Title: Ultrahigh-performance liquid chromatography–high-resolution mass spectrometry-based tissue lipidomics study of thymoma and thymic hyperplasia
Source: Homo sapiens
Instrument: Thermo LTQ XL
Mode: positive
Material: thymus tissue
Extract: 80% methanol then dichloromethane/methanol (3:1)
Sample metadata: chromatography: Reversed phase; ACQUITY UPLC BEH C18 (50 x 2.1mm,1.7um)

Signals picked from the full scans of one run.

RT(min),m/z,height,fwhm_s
7.11,494.584,6.7e3,10
7.11,784.618,5.7e3,11
7.11,781.637,3.5e3,9
7.11,385.363,2.8e3,7
7.13,717.589,7.7e3,15
7.13,758.527,5.0e3,6
7.13,775.556,4.8e3,7
7.13,231.117,4.2e3,14
7.13,784.538,4.1e3,11
7.13,780.561,3.8e3,6
7.13,145.017,3.5e3,55
7.13,333.335,2.9e3,21
7.13,766.614,2.9e3,7
7.15,339.333,3.6e3,68
7.15,966.479,3.4e3,6
7.15,758.625,3.0e3,6
7.16,775.544,7.1e3,13
7.16,784.628,4.8e3,10
7.16,157.134,4.5e3,34
7.16,129.102,3.3e3,59
7.16,296.186,3.1e3,26
7.16,160.181,2.9e3,10
7.18,1000.564,3.8e3,10
7.18,307.055,2.8e3,40
7.21,270.207,3.3e3,40
7.21,1028.593,3.0e3,10
7.21,758.646,2.9e3,13
7.23,746.568,1.7e4,14
7.25,383.400,4.1e3,61
7.26,438.466,1.5e4,11
7.26,798.590,3.1e3,14
7.26,428.391,3.0e3,19
7.28,638.214,6.9e3,11
7.28,429.380,5.4e3,5
7.28,429.429,4.0e3,14
7.30,610.152,5.5e3,8
7.30,610.143,4.5e3,7
7.30,767.553,3.1e3,10
7.32,796.584,2.0e4,14
7.32,429.377,4.3e3,58
